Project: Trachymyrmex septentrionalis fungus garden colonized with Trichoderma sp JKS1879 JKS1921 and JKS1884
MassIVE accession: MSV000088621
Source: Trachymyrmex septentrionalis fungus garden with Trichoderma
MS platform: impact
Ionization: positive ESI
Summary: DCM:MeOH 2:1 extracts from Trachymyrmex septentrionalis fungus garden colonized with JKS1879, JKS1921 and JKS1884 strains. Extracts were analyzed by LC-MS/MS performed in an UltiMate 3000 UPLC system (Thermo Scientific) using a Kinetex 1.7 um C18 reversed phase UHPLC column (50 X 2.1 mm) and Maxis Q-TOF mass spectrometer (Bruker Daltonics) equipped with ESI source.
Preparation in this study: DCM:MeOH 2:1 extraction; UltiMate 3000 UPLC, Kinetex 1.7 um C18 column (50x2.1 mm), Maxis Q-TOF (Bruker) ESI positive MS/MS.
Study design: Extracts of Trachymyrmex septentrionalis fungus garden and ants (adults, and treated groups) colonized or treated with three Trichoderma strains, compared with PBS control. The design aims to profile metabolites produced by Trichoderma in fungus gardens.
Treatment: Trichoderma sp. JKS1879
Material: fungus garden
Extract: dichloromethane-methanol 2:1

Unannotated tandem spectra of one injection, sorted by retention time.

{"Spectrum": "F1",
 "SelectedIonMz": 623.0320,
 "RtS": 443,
 "mz": [540.006, 623.033, 477.988, 558.017, 475.992, 393.970, 455.986, 413.976, 415.971, 331.953, 541.008, 351.957, 289.943, 457.985, 333.949, 353.957, 212.166, 416.956, 411.980, 329.958, 559.017],
 "i": [100, 97, 40, 30, 23, 21, 17, 15, 15, 12, 10, 9, 7, 6, 5, 5, 5, 4, 4, 4, 4]}

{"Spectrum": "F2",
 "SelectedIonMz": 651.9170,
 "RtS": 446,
 "mz": [283.200, 226.180, 382.270, 198.185, 467.321, 354.275, 383.272, 227.184, 284.205, 528.844, 355.278, 269.187, 590.362, 568.381, 468.333, 538.344, 242.153, 270.220, 157.096, 591.371, 356.280, 453.312, 286.237, 213.197, 368.252, 129.105, 346.255],
 "i": [100, 67, 44, 43, 22, 19, 15, 12, 10, 10, 8, 8, 8, 8, 7, 7, 7, 6, 6, 6, 5, 5, 5, 5, 4, 4, 4]}

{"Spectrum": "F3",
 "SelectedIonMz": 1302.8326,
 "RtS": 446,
 "mz": [1302.833, 958.619, 1056.673, 844.532, 959.625, 915.570, 986.639, 845.529, 985.638, 759.471, 765.490, 872.567, 1057.697, 987.657, 609.270, 873.569, 395.261, 921.587, 769.498, 661.419, 1300.818, 567.348],
 "i": [100, 2, 1, 1, 1, 1, 1, 1, 1, 1, 1, 1, 1, 1, 1, 1, 1, 1, 1, 1, 1, 1]}

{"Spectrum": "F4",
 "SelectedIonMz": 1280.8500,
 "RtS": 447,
 "mz": [765.487, 467.323, 680.436, 935.589, 822.510, 581.361, 766.497, 382.271, 936.587, 681.437, 468.323, 440.247, 823.504, 814.527, 582.370, 524.343, 738.415, 540.317, 937.600, 751.466, 1136.675, 453.295, 383.276, 653.361, 601.420, 516.367, 666.421, 824.515, 441.250, 815.521, 355.191, 1055.677, 384.223, 1137.691, 767.483, 412.253],
 "i": [100, 89, 57, 46, 43, 42, 33, 28, 26, 25, 21, 18, 18, 17, 17, 16, 14, 13, 13, 11, 10, 9, 9, 8, 8, 8, 8, 7, 7, 7, 7, 6, 6, 6, 6, 6]}

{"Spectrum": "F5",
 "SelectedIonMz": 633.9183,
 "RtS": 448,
 "mz": [269.186, 368.253, 212.165, 340.258, 453.306, 568.381, 299.172, 369.256, 270.218, 270.190, 441.281, 469.276, 384.223, 356.191, 184.171, 242.151, 213.198, 129.105, 346.260, 367.233, 569.383, 271.142, 454.311, 282.185, 271.178, 355.269, 341.265, 214.120, 370.208, 286.236, 328.199, 470.281, 199.107, 213.168, 455.263, 268.226],
 "i": [100, 88, 57, 37, 35, 25, 21, 20, 20, 18, 18, 17, 17, 16, 15, 15, 13, 12, 10, 10, 10, 9, 9, 8, 7, 7, 7, 7, 6, 6, 6, 6, 6, 5, 5, 5]}

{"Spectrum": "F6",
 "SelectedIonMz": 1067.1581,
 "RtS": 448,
 "mz": [996.638, 738.418, 997.641, 440.249, 653.358, 355.198, 998.644, 851.502, 739.413, 388.222, 654.362, 523.328, 852.501, 769.488, 602.372, 938.535, 441.251, 568.305, 303.171, 282.178, 999.622, 1033.618, 389.229, 939.536, 270.145, 356.194, 484.311, 751.476, 697.417, 765.484, 740.407, 768.487, 395.274, 453.304, 442.250, 360.225],
 "i": [100, 75, 69, 56, 39, 39, 30, 25, 21, 18, 17, 17, 14, 13, 13, 12, 11, 11, 11, 10, 9, 8, 7, 6, 6, 6, 6, 6, 6, 6, 6, 6, 6, 5, 5, 5]}

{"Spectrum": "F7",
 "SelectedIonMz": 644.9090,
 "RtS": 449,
 "mz": [269.185, 368.253, 212.165, 453.307, 340.259, 369.255, 184.173, 270.190, 129.107, 521.832, 341.259, 590.365, 213.162, 286.238, 522.336, 568.376, 454.311, 313.186, 242.151, 591.356, 213.198],
 "i": [100, 91, 47, 34, 31, 20, 20, 15, 11, 9, 7, 6, 6, 6, 5, 5, 5, 5, 5, 4, 4]}

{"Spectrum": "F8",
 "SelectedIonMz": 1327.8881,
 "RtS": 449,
 "mz": [986.650, 872.561, 987.656, 985.647, 873.563, 943.598, 759.475, 1281.886, 930.590, 944.599, 660.406, 1282.888, 874.567, 988.660, 1018.645, 760.479, 931.594, 1031.652, 661.410, 945.603, 1283.901, 1019.648, 957.618, 1032.655, 1327.893],
 "i": [100, 96, 54, 51, 50, 37, 26, 22, 22, 20, 18, 15, 15, 15, 13, 11, 9, 8, 7, 7, 6, 6, 6, 5, 4]}

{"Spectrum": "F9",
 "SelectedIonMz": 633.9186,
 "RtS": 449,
 "mz": [269.186, 368.253, 212.165, 453.303, 340.260, 568.384, 299.170, 270.218, 441.281, 282.181, 369.255, 270.146, 213.197, 355.194, 184.171, 270.190, 384.225, 356.193, 469.275, 346.259, 129.106, 199.109, 242.150, 367.236, 454.300, 370.201, 271.182, 286.240, 197.127, 341.255, 355.266, 214.121, 328.194, 569.388, 213.169, 185.128],
 "i": [100, 89, 70, 53, 36, 32, 27, 24, 23, 23, 22, 19, 18, 18, 17, 17, 16, 16, 14, 13, 12, 12, 12, 10, 10, 10, 9, 8, 8, 8, 8, 8, 7, 7, 7, 7]}

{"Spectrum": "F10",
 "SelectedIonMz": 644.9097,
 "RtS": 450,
 "mz": [368.252, 269.188, 212.163, 340.263, 453.308, 369.258, 184.173, 454.306, 270.218, 270.193, 214.119, 195.103, 351.217, 538.347, 251.123, 283.210, 213.174, 277.208, 545.337, 346.257, 568.360, 213.195, 157.102, 226.176, 295.243, 242.153, 243.154, 337.280, 229.191, 356.196, 250.123, 317.204, 169.132, 325.176, 374.234, 590.360],
 "i": [100, 87, 45, 34, 32, 30, 30, 20, 17, 17, 16, 16, 16, 15, 15, 14, 14, 14, 13, 13, 13, 13, 12, 11, 11, 11, 10, 10, 9, 9, 9, 9, 9, 9, 9, 9]}

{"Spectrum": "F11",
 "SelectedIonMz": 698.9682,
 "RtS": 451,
 "mz": [368.254, 453.306, 269.186, 554.365, 212.165, 340.258, 455.260, 256.202, 369.257, 454.309, 555.368, 427.266, 356.192, 299.171, 184.171, 286.237, 341.258, 639.417, 270.190, 490.372, 242.152, 567.350, 129.106, 370.207, 199.181, 127.116, 666.419, 353.220, 456.265, 268.227, 540.314, 568.373, 213.169, 384.223],
 "i": [100, 70, 60, 51, 34, 34, 24, 23, 21, 19, 16, 14, 14, 13, 12, 12, 11, 10, 10, 9, 9, 9, 8, 7, 6, 6, 6, 6, 6, 5, 5, 5, 4, 4]}

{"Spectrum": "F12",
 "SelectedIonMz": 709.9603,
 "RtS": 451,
 "mz": [368.253, 269.186, 453.306, 212.167, 340.259, 369.257, 514.828, 454.305, 270.189, 184.172, 668.446, 515.325, 129.105, 341.259, 242.150, 286.238, 127.116, 213.167, 576.351, 151.117, 567.352, 270.144, 669.440, 199.182, 490.370],
 "i": [100, 83, 48, 40, 28, 27, 25, 17, 15, 14, 13, 10, 9, 9, 8, 8, 6, 6, 6, 5, 5, 5, 4, 4, 4]}

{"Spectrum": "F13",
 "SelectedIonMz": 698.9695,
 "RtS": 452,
 "mz": [368.253, 269.186, 453.306, 554.363, 659.288, 212.167, 340.259, 455.259, 299.171, 660.288, 256.204, 369.257, 356.193, 286.239, 184.172, 270.190, 427.264, 456.263, 242.150, 697.458, 555.371, 454.314, 639.414, 129.106, 184.075, 199.183, 666.422, 567.346, 370.206, 268.228, 328.201, 214.119, 490.368, 257.208, 540.311, 341.259],
 "i": [100, 68, 67, 50, 49, 47, 44, 24, 24, 23, 22, 17, 17, 16, 15, 14, 14, 14, 12, 12, 12, 11, 10, 10, 8, 8, 8, 7, 7, 7, 7, 6, 6, 6, 6, 6]}

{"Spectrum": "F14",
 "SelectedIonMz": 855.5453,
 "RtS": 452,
 "mz": [855.546, 483.292, 395.239, 581.366, 669.417, 484.297, 853.530, 297.166, 582.366, 670.422, 209.115, 396.245, 767.491, 768.495, 671.422, 481.281, 455.257, 184.077, 583.368, 127.117, 485.303],
 "i": [100, 31, 23, 22, 13, 9, 8, 7, 7, 5, 4, 4, 4, 2, 2, 2, 1, 1, 1, 1, 1]}

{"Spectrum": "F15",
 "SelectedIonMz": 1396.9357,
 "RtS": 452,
 "mz": [751.475, 907.562, 453.305, 666.419, 752.477, 908.568, 808.491, 567.349, 667.420, 909.571, 809.505, 368.254, 454.308, 753.476, 510.328, 455.264, 568.356, 384.220, 540.313, 765.485, 945.619, 1006.680, 369.251, 1192.802, 944.622, 731.519],
 "i": [100, 59, 46, 43, 41, 40, 25, 18, 15, 13, 13, 11, 9, 9, 7, 6, 6, 6, 5, 5, 5, 5, 5, 5, 4, 4]}

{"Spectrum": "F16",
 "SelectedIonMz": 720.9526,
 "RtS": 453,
 "mz": [354.238, 439.290, 568.379, 326.244, 591.349, 441.283, 356.196, 270.214, 355.240, 355.196, 720.957, 184.078, 255.171, 653.441, 286.236, 569.379, 384.225, 578.522, 198.154, 469.279, 577.522, 269.188, 299.170, 440.293, 453.309, 532.380, 652.400, 283.198, 554.337, 659.277, 333.207, 271.139, 212.165, 533.386, 553.336, 282.183],
 "i": [100, 66, 51, 36, 27, 25, 22, 21, 18, 17, 16, 16, 16, 15, 14, 14, 13, 13, 13, 12, 12, 12, 12, 12, 11, 10, 10, 9, 9, 9, 9, 8, 8, 8, 8, 8]}

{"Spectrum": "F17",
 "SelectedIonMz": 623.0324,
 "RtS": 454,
 "mz": [623.033, 540.006, 477.988, 558.018, 455.989, 475.993, 393.969, 415.970, 331.951, 413.978, 541.010, 351.958, 289.941, 457.984, 478.987, 287.950, 559.019, 333.949, 353.956, 291.938, 290.927, 373.960, 204.975, 311.950, 395.967],
 "i": [100, 88, 42, 30, 21, 20, 19, 14, 11, 11, 11, 8, 7, 7, 6, 5, 5, 5, 5, 4, 4, 4, 4, 4, 4]}

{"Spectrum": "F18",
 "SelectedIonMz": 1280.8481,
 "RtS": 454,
 "mz": [765.488, 467.322, 680.435, 935.596, 766.493, 822.511, 581.366, 936.598, 681.441, 382.269, 468.325, 823.512, 751.473, 524.346, 582.367, 814.532, 453.307, 907.559, 767.492, 666.418, 283.201, 937.600, 567.346, 824.514, 872.562, 469.278, 908.574, 986.653, 752.476, 815.535, 682.439, 808.492, 383.273, 1280.847, 985.645, 525.347],
 "i": [100, 77, 59, 56, 45, 36, 33, 28, 24, 24, 21, 17, 16, 14, 12, 11, 10, 10, 10, 10, 8, 8, 7, 7, 7, 6, 6, 6, 6, 5, 5, 5, 5, 5, 5, 5]}

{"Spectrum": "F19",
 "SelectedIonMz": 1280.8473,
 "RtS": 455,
 "mz": [765.490, 467.322, 680.434, 935.597, 766.495, 822.512, 581.366, 936.600, 382.269, 468.325, 681.440, 823.510, 524.348, 582.372, 872.556, 814.534, 985.651, 986.658, 283.202, 767.496, 751.471, 824.518, 937.604, 943.601, 987.651, 525.347, 873.568, 469.281, 682.445, 757.506, 907.577, 483.294, 666.418, 383.268, 469.329, 299.171],
 "i": [100, 86, 59, 56, 42, 40, 34, 28, 25, 23, 22, 19, 13, 12, 10, 10, 9, 9, 9, 9, 9, 7, 7, 6, 6, 6, 6, 6, 5, 5, 5, 5, 4, 4, 4, 4]}

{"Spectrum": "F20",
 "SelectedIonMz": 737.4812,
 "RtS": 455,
 "mz": [447.233, 737.482, 607.345, 461.252, 577.369, 573.339, 445.255, 263.126, 335.147, 423.235, 207.102, 474.379, 448.235, 435.235, 462.253, 270.144, 591.385, 608.350, 578.376, 377.194, 333.202, 559.360, 519.257, 253.106, 574.340, 236.150, 368.252, 575.388, 223.132, 475.383, 211.057, 279.119, 575.352, 277.140, 589.332, 649.395],
 "i": [100, 57, 55, 53, 43, 42, 35, 35, 29, 28, 28, 28, 27, 25, 22, 22, 20, 20, 19, 18, 15, 15, 15, 14, 13, 13, 13, 13, 13, 13, 13, 12, 12, 12, 12, 12]}

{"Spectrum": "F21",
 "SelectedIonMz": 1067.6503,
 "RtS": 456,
 "mz": [997.622, 998.623, 738.416, 653.362, 440.249, 739.417, 851.504, 999.628, 355.196, 852.503, 654.361, 441.251, 523.322, 1033.608, 938.539, 282.179, 395.262, 652.369, 603.361, 568.310, 740.422, 979.619, 1034.614, 270.144, 751.473],
 "i": [100, 55, 50, 32, 27, 23, 23, 16, 15, 11, 10, 10, 9, 8, 8, 7, 7, 6, 6, 6, 5, 5, 5, 5, 4]}

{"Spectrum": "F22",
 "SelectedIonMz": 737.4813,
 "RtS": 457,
 "mz": [447.235, 607.342, 461.251, 448.237, 474.379, 577.369, 573.339, 263.125, 737.482, 462.255, 445.254, 335.143, 207.099, 236.148, 559.359, 435.232, 498.378, 608.354, 519.257, 270.144, 355.198, 574.343, 377.192, 487.274, 333.202, 449.243, 575.384, 405.227, 734.596, 589.338, 475.380, 423.234, 391.204, 446.253, 578.375, 591.390],
 "i": [100, 39, 39, 32, 30, 29, 28, 27, 20, 19, 18, 17, 17, 15, 14, 14, 14, 13, 12, 12, 12, 11, 11, 10, 10, 9, 9, 9, 8, 8, 8, 8, 8, 8, 8, 7]}

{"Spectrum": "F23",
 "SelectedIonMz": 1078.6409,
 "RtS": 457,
 "mz": [1019.607, 738.418, 1020.610, 440.249, 653.364, 851.504, 739.420, 1021.617, 355.195, 1075.691, 751.482, 852.521, 1076.657, 997.627, 441.256, 769.492, 1033.604, 1018.602, 654.356, 388.217, 853.514, 568.301, 187.134, 655.376, 998.626, 740.429, 791.455, 395.262, 938.524, 303.167, 1017.610, 1074.704, 454.306, 270.144, 356.204, 169.132],
 "i": [100, 75, 50, 45, 36, 31, 24, 24, 20, 17, 14, 13, 12, 12, 11, 11, 10, 10, 9, 9, 8, 8, 8, 7, 7, 7, 7, 7, 7, 6, 6, 6, 6, 6, 6, 5]}

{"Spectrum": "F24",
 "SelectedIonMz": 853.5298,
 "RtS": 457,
 "mz": [853.529, 395.240, 481.276, 581.365, 295.151, 667.402, 483.293, 582.369, 482.277, 669.415, 209.115, 396.245, 767.493, 668.407, 768.492, 127.115, 484.297, 455.259, 297.167, 169.125, 296.152, 297.127, 583.373, 397.247, 609.388],
 "i": [100, 42, 36, 36, 13, 12, 11, 11, 10, 9, 8, 8, 6, 5, 4, 4, 4, 3, 3, 3, 2, 2, 2, 2, 2]}

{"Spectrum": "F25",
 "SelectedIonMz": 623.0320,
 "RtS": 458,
 "mz": [540.006, 623.032, 477.989, 558.015, 393.970, 475.994, 455.987, 331.953, 413.975, 415.971, 541.012, 351.962, 289.945, 457.983, 329.959, 291.940, 290.930, 373.962, 353.958, 333.953, 287.946, 478.992, 620.703, 269.939, 559.016, 311.953, 247.935],
 "i": [100, 88, 39, 33, 25, 21, 19, 17, 16, 15, 11, 9, 8, 7, 6, 6, 6, 5, 5, 5, 5, 5, 5, 4, 4, 4, 4]}

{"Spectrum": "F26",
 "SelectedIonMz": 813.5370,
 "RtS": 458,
 "mz": [169.125, 127.115, 151.115, 187.135, 109.106, 184.075, 133.104, 123.120, 170.127, 337.236, 810.502, 107.089, 809.499, 152.121, 355.247, 128.118, 368.251, 110.110, 811.509, 455.269, 134.109, 212.166, 498.373, 395.237, 568.381, 269.182],
 "i": [100, 96, 69, 51, 50, 43, 36, 18, 15, 11, 11, 10, 9, 8, 7, 6, 6, 6, 5, 5, 5, 5, 5, 4, 4, 4]}

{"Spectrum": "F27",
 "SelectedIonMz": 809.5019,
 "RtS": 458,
 "mz": [809.505, 184.076, 127.117, 455.261, 151.115, 169.126, 563.352, 146.986, 395.239, 109.106, 187.133, 641.380, 368.254, 269.184, 269.138, 456.278, 453.309, 749.476, 270.147, 776.614, 133.105, 568.373, 209.116, 355.201, 355.245, 340.258, 465.242, 356.198, 377.226, 564.353, 790.591, 807.491, 113.065, 581.384, 626.530, 384.243],
 "i": [100, 60, 26, 21, 18, 17, 17, 15, 15, 14, 12, 12, 11, 10, 10, 9, 8, 7, 7, 7, 7, 7, 6, 6, 6, 6, 6, 5, 5, 5, 5, 5, 5, 5, 5, 5]}

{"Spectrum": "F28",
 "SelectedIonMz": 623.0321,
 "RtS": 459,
 "mz": [540.006, 623.032, 477.989, 558.016, 393.969, 455.986, 475.993, 541.007, 331.954, 413.975, 415.971, 478.988, 269.937, 289.946, 290.928, 287.949, 351.959, 620.706, 291.937, 457.980, 411.984],
 "i": [100, 95, 39, 31, 22, 20, 20, 14, 14, 14, 13, 7, 7, 7, 6, 6, 5, 5, 5, 5, 4]}

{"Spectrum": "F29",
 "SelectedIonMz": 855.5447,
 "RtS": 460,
 "mz": [855.543, 395.239, 483.289, 853.528, 581.372, 669.413, 209.119, 481.274, 609.399, 484.299, 423.271, 295.152, 396.236, 768.504, 767.508, 670.431, 312.362, 135.119, 582.376, 641.388, 455.255, 368.255, 199.114, 769.492, 127.114, 269.134, 453.298, 297.165, 456.263, 695.395, 467.319, 236.147, 667.410, 151.116, 355.206, 668.409],
 "i": [100, 34, 23, 20, 17, 17, 13, 11, 6, 6, 6, 5, 5, 5, 5, 4, 4, 4, 4, 4, 4, 4, 4, 4, 4, 3, 3, 3, 3, 3, 3, 3, 3, 3, 3, 3]}

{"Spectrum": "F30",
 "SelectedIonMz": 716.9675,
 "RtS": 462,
 "mz": [368.253, 521.836, 269.186, 453.306, 522.337, 212.165, 340.258, 369.257, 454.308, 184.171, 682.461, 522.836, 270.192, 129.107, 127.115, 242.148, 341.262, 590.361, 683.465, 567.346, 213.169, 490.373, 589.339, 631.378, 559.357, 268.230, 568.378, 286.237, 416.256],
 "i": [100, 82, 70, 60, 47, 41, 40, 23, 17, 16, 15, 15, 11, 9, 8, 8, 8, 7, 7, 6, 6, 5, 5, 5, 5, 5, 5, 4, 4]}

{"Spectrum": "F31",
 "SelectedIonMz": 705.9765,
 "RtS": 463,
 "mz": [368.253, 269.186, 453.304, 568.381, 212.164, 340.259, 270.217, 469.275, 454.309, 369.256, 286.235, 299.172, 356.193, 569.383, 441.280, 184.171, 653.431, 242.149, 384.227, 129.105, 490.373, 213.169, 268.226, 567.350, 127.115, 341.263, 370.260, 367.234, 456.339, 184.076, 213.197, 271.142, 575.355, 257.125, 666.417, 287.240],
 "i": [100, 73, 68, 63, 39, 36, 26, 24, 22, 20, 17, 17, 17, 16, 15, 14, 13, 9, 9, 9, 8, 8, 8, 7, 7, 7, 6, 6, 6, 5, 5, 5, 5, 4, 4, 4]}

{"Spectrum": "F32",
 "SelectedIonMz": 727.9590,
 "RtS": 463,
 "mz": [727.960, 589.554, 184.076, 413.250, 382.272, 368.250, 283.200, 270.148, 467.321, 453.297, 356.195, 590.558, 625.897, 354.280, 212.167, 227.182, 269.188, 412.280, 339.289, 299.167, 226.185, 337.271, 199.110, 198.184, 227.127, 301.210, 440.256, 282.177, 383.269, 355.194, 414.249, 242.150, 626.392, 270.217, 392.287, 554.362],
 "i": [100, 67, 62, 44, 33, 30, 26, 22, 21, 19, 17, 17, 16, 13, 13, 13, 12, 12, 11, 11, 11, 11, 10, 10, 10, 10, 9, 9, 8, 8, 7, 7, 7, 7, 7, 7]}

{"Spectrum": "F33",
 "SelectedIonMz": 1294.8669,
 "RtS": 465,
 "mz": [751.473, 453.304, 666.420, 921.574, 752.475, 567.349, 808.493, 922.582, 667.422, 855.540, 454.309, 368.254, 809.496, 510.327, 540.314, 753.475, 856.544, 568.357, 923.584, 842.555, 843.560, 668.420, 269.186, 469.277, 340.257, 810.497, 629.454, 384.222, 638.430, 511.329, 455.316],
 "i": [100, 71, 64, 58, 44, 41, 38, 27, 26, 24, 23, 23, 18, 14, 13, 11, 11, 10, 9, 9, 7, 7, 7, 6, 5, 5, 5, 5, 4, 4, 4]}

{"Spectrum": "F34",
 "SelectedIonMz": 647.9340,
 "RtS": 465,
 "mz": [269.186, 368.253, 212.165, 453.309, 340.257, 568.385, 441.277, 369.261, 469.274, 299.178, 356.193, 374.293, 270.190, 184.171, 270.212, 242.149, 367.224, 129.107, 271.141, 231.207, 567.350, 213.165, 384.226, 271.173, 341.260, 214.121, 257.123, 286.239, 370.260, 213.199, 207.101, 454.312, 357.194, 356.280, 185.135, 194.123],
 "i": [100, 61, 45, 43, 37, 25, 24, 20, 19, 19, 19, 18, 18, 16, 14, 12, 10, 10, 10, 10, 10, 9, 9, 9, 8, 7, 7, 7, 7, 7, 7, 7, 6, 6, 6, 6]}

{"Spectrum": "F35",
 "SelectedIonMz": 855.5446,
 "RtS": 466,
 "mz": [855.545, 483.291, 395.239, 581.364, 669.418, 297.166, 484.295, 582.369, 396.242, 670.420, 209.116, 767.490, 423.268, 298.171, 609.393, 127.114, 768.496, 485.294, 511.289, 795.533, 695.400, 767.426],
 "i": [100, 23, 19, 17, 12, 6, 6, 5, 5, 5, 3, 3, 1, 1, 1, 1, 1, 1, 1, 1, 1, 1]}

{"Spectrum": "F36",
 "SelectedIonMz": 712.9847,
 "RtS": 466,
 "mz": [382.269, 467.321, 283.202, 226.181, 568.381, 198.187, 354.273, 469.277, 383.272, 270.218, 468.324, 569.384, 356.192, 441.282, 299.171, 286.237, 284.205, 653.432, 242.151, 355.274, 490.373, 581.368, 384.222, 680.432, 227.186, 213.197, 268.227, 470.279, 367.233, 455.262, 524.343, 199.189, 554.329, 129.107, 456.338, 540.313],
 "i": [100, 80, 75, 62, 52, 32, 27, 25, 23, 21, 21, 16, 16, 15, 15, 14, 13, 13, 11, 11, 10, 10, 9, 8, 8, 7, 7, 6, 6, 6, 5, 5, 5, 5, 5, 5]}

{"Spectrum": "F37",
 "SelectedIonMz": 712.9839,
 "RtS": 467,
 "mz": [382.269, 283.201, 226.180, 467.324, 568.383, 198.187, 469.278, 286.237, 354.273, 270.218, 368.254, 356.194, 313.271, 383.272, 269.187, 284.203, 455.262, 299.172, 453.305, 490.378, 355.272, 468.323, 242.151, 384.225, 268.230, 569.384, 213.198, 441.280, 653.435, 340.259, 521.384, 283.159, 554.324, 212.165, 357.193, 301.164],
 "i": [100, 80, 74, 58, 41, 29, 28, 26, 26, 24, 22, 19, 19, 18, 17, 16, 16, 15, 14, 14, 13, 12, 12, 12, 12, 11, 11, 11, 10, 9, 9, 8, 8, 8, 7, 7]}

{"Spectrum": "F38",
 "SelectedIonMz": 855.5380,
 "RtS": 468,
 "mz": [855.544, 695.400, 483.292, 395.240, 581.367, 696.399, 709.414, 669.417, 693.423, 582.369, 484.296, 297.168, 511.288, 821.506, 710.414, 670.419, 396.241, 697.399, 767.498, 583.307, 822.510, 519.362, 694.426, 269.185, 583.369, 853.530, 625.359, 767.418, 368.254, 209.118, 512.294, 455.262, 711.411, 298.172, 683.399, 453.299],
 "i": [100, 27, 23, 20, 16, 14, 13, 11, 8, 7, 7, 6, 6, 6, 5, 5, 4, 3, 3, 3, 3, 2, 2, 2, 2, 2, 2, 2, 2, 2, 2, 2, 2, 1, 1, 1]}

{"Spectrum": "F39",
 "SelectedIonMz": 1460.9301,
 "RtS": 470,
 "mz": [1460.936, 769.479, 738.421, 1136.677, 791.472, 1137.680, 770.497, 739.421, 851.497, 751.475, 765.493, 921.576, 454.320, 768.497, 752.478, 666.413, 453.308, 1033.617, 822.577, 790.478, 667.418, 878.576, 771.513, 935.598, 922.578, 806.556, 754.487, 184.076, 455.316, 454.293, 808.503, 652.358, 653.372, 169.129, 523.332, 948.573],
 "i": [100, 21, 13, 12, 11, 11, 10, 10, 8, 7, 7, 6, 6, 6, 6, 5, 5, 5, 4, 4, 4, 4, 4, 4, 4, 4, 3, 3, 3, 3, 3, 3, 3, 3, 3, 3]}

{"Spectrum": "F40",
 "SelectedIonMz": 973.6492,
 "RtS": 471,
 "mz": [169.125, 187.135, 127.115, 151.114, 109.106, 355.197, 355.247, 133.105, 440.249, 337.235, 270.146, 373.258, 453.303, 123.121, 152.118, 368.254, 170.128, 229.145, 188.139, 282.182, 107.090, 269.185, 738.413, 523.362, 653.357, 441.243, 128.119, 356.248, 205.143, 654.368],
 "i": [100, 69, 53, 51, 32, 30, 24, 21, 20, 19, 13, 10, 10, 9, 9, 9, 9, 8, 6, 6, 6, 6, 5, 5, 5, 5, 5, 4, 4, 4]}
